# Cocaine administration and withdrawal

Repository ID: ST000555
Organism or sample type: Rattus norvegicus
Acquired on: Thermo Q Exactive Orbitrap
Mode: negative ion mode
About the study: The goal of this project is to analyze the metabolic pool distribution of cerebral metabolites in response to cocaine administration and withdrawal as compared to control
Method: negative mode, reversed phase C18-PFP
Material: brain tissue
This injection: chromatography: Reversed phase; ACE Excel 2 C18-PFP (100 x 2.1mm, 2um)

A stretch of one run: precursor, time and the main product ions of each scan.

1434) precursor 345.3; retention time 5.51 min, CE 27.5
strong (>30%): 313.3
medium (5-30%): 314.3 331.3
weak (<5%): 327.2 332.4

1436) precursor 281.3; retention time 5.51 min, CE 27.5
strong (>30%): 263.2 281.4
medium (5-30%): 237.0 261.2 262.4 264.3
weak (<5%): 105.6 236.1 238.2 246.2

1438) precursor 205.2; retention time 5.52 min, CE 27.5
strong (>30%): 205.2
medium (5-30%): 189.0
weak (<5%): 190.1

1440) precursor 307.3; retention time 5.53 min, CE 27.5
strong (>30%): 289.2
medium (5-30%): 290.3
weak (<5%): 219.3 261.2 262.7 263.4 265.2 271.4 287.2 307.3

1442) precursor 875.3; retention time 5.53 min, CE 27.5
strong (>30%): 726.6 741.7 742.8
medium (5-30%): 727.6 728.6 743.7 753.7
weak (<5%): 752.6 812.6 813.6

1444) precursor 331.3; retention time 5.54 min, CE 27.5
strong (>30%): 313.3
medium (5-30%): 314.3
weak (<5%): 331.2

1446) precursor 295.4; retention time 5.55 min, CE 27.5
strong (>30%): 277.3 295.3
medium (5-30%): 188.9 221.2 222.2 237.3 239.2 264.8 278.3 293.3

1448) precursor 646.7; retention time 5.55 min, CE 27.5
strong (>30%): 364.4 365.4 390.4 614.6 616.7 617.7 627.6 628.6
medium (5-30%): 391.4 615.9

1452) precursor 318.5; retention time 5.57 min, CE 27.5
strong (>30%): 298.5
medium (5-30%): 297.6 299.6
weak (<5%): 96.8 257.2 264.1 273.4 301.0 304.2 318.6

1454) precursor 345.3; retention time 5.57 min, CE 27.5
strong (>30%): 313.4
weak (<5%): 314.4 331.3

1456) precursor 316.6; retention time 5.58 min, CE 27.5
strong (>30%): 297.5
medium (5-30%): 273.1 296.8
weak (<5%): 283.2 298.3

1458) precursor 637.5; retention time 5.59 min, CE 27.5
strong (>30%): 317.4 318.6 505.3
medium (5-30%): 295.0 506.5 580.5 604.7 606.7 610.1 637.7

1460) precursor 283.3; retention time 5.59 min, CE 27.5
strong (>30%): 265.2 283.3
medium (5-30%): 266.4
weak (<5%): 135.1 163.2 174.1 185.4 186.3 199.3 263.1

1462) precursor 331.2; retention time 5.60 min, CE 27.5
strong (>30%): 313.4
medium (5-30%): 314.3
weak (<5%): 331.3

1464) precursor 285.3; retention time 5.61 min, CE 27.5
strong (>30%): 266.3
medium (5-30%): 174.0 267.4 285.2
weak (<5%): 175.2 181.2 185.0 257.3

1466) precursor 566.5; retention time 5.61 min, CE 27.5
strong (>30%): 298.3 299.3 325.4 326.4 327.4
medium (5-30%): 255.2 283.3 295.4 297.3 521.1

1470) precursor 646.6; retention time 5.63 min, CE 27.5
strong (>30%): 365.4 390.5 614.6 616.7 617.7 627.6
medium (5-30%): 263.2 364.4 391.4 628.7

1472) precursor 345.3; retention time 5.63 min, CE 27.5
strong (>30%): 313.3
medium (5-30%): 314.2 331.3
weak (<5%): 327.4 332.3

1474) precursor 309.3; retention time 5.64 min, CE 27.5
strong (>30%): 291.2 309.4
medium (5-30%): 213.2 219.3 224.9 265.2 276.3 292.2
weak (<5%): 110.8 294.1

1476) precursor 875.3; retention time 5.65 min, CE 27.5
strong (>30%): 741.7 742.7
medium (5-30%): 726.6 727.7 728.7 743.6
weak (<5%): 752.7 753.6 754.6 812.2

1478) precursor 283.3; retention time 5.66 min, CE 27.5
strong (>30%): 174.0 265.3 283.3
medium (5-30%): 135.1 155.1 159.0 187.2 214.1 255.2 266.3

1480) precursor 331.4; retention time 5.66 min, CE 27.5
strong (>30%): 313.2
medium (5-30%): 314.3
weak (<5%): 331.3

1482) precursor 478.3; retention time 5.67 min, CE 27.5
strong (>30%): 281.2
weak (<5%): 214.1

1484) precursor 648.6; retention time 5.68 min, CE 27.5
strong (>30%): 364.4 365.5 366.5 390.4 391.5 392.5 615.7 616.7 617.7 618.7

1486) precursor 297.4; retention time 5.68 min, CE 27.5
strong (>30%): 183.1 279.3 280.4 281.2 282.2 297.2
medium (5-30%): 184.2 253.3 278.6 294.3

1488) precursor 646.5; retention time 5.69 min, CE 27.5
strong (>30%): 364.4 365.4 390.4 614.6 616.7 617.7 627.6
medium (5-30%): 391.4 406.4 628.7

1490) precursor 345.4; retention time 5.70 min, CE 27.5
strong (>30%): 313.3
medium (5-30%): 314.3
weak (<5%): 327.3 331.3 332.2

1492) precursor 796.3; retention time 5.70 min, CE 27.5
strong (>30%): 634.7 731.3 749.3 775.1
medium (5-30%): 311.4 476.3 536.5 680.5 732.3 750.3

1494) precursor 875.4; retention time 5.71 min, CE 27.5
strong (>30%): 741.6 742.7
medium (5-30%): 726.6 727.6 728.8 743.8
weak (<5%): 753.6 754.7 812.9 813.8

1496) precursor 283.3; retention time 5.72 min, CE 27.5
strong (>30%): 174.1 265.2 283.3
medium (5-30%): 135.1 161.0 187.1 189.3 199.3 264.4 266.2

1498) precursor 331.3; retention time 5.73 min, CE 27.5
strong (>30%): 313.3
medium (5-30%): 314.2
weak (<5%): 331.3

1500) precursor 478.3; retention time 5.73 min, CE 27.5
strong (>30%): 281.3
weak (<5%): 196.1 282.2

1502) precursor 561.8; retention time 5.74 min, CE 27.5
strong (>30%): 427.5 428.5
medium (5-30%): 256.0 341.3 429.4 430.4 532.5
weak (<5%): 281.4 499.7 543.8

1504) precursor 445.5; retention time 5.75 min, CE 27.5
strong (>30%): 313.3 415.3
medium (5-30%): 191.0 314.4 416.4 427.4 428.3
weak (<5%): 192.0 295.3 331.4

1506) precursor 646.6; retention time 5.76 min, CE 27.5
strong (>30%): 364.4 365.4 390.5 614.6 616.7 617.8
medium (5-30%): 263.2 391.5 406.4 627.6

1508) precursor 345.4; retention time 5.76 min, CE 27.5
strong (>30%): 313.3
medium (5-30%): 314.3
weak (<5%): 327.2 331.3

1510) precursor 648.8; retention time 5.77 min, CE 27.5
strong (>30%): 365.4 366.4 390.4 391.4 392.4 615.6 616.9 617.7 618.7
medium (5-30%): 367.4

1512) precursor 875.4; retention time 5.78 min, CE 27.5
strong (>30%): 741.7 742.7
medium (5-30%): 726.6 727.6 728.6 743.6
weak (<5%): 752.7 754.7 813.8 825.7

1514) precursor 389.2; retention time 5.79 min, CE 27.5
strong (>30%): 297.2 315.2
weak (<5%): 147.1 243.2 271.2

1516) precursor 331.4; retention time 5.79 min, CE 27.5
strong (>30%): 313.3
medium (5-30%): 314.2
weak (<5%): 331.3

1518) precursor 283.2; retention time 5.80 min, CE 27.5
strong (>30%): 174.0 265.2
medium (5-30%): 83.0 135.1 159.1 187.2 189.2 199.1 263.2 266.2

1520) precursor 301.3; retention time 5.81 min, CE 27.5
strong (>30%): 257.2
medium (5-30%): 203.1 227.1
weak (<5%): 258.1 282.3 283.1 284.3

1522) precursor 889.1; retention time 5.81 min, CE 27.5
strong (>30%): 740.6 741.6 767.6 826.7
medium (5-30%): 726.7 766.5 768.6 811.6 825.6 827.6

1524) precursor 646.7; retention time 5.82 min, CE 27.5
strong (>30%): 364.4 365.4 390.5 614.6 616.7 617.7
medium (5-30%): 263.2 391.4 406.4 627.7

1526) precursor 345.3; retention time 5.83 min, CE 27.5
strong (>30%): 313.3
medium (5-30%): 314.2
weak (<5%): 331.2 332.3

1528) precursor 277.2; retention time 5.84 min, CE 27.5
strong (>30%): 233.2
medium (5-30%): 259.2
weak (<5%): 177.0 179.2 205.2 234.2 257.1 258.3 260.2 275.2

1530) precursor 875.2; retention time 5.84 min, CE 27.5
strong (>30%): 741.7 742.7
medium (5-30%): 726.6 743.7
weak (<5%): 727.6 728.7 752.8 753.7 813.6 823.8

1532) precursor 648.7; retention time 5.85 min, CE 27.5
strong (>30%): 365.5 366.5 390.4 391.5 615.5 617.7
medium (5-30%): 367.5 392.5 616.8 618.7

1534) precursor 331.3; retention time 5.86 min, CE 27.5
strong (>30%): 313.2
medium (5-30%): 314.3
weak (<5%): 331.2

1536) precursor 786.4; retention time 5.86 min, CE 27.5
strong (>30%): 699.4
medium (5-30%): 281.3 417.3
weak (<5%): 435.4

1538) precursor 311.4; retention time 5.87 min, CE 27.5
strong (>30%): 183.0 293.3
medium (5-30%): 184.0 247.0 266.6 267.3 268.4 282.9 294.3 311.3

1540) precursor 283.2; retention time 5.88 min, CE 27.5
strong (>30%): 265.3 283.3
medium (5-30%): 83.0 135.0 158.9 174.1 187.2 199.2 264.4 266.4

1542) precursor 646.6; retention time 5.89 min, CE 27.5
strong (>30%): 364.5 365.4 390.4 614.6 616.7 617.6
medium (5-30%): 263.3 391.4 406.3 627.6

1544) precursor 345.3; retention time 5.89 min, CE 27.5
strong (>30%): 313.4
medium (5-30%): 314.3
weak (<5%): 331.3

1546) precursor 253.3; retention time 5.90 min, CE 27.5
strong (>30%): 253.2
medium (5-30%): 235.3
weak (<5%): 111.0 193.2 195.2 208.9 220.1 221.2 224.3 236.3

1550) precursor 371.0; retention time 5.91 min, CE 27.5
strong (>30%): 313.2 353.4 355.5
medium (5-30%): 227.1 326.3 339.3 340.2 352.7 354.8 371.2

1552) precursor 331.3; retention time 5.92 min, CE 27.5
strong (>30%): 313.3
medium (5-30%): 314.4
weak (<5%): 331.3

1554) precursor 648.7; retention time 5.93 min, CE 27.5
strong (>30%): 365.5 366.4 390.4 391.5 615.5 617.7
medium (5-30%): 263.3 364.4 392.5 618.6

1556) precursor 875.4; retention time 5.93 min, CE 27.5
strong (>30%): 741.7 742.7
medium (5-30%): 728.8 743.7
weak (<5%): 726.7 727.6 754.9 812.5 813.8 832.3

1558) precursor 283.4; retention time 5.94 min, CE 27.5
strong (>30%): 174.2 265.2 283.2
medium (5-30%): 109.0 135.1 173.3 187.1 199.1 239.2 266.2
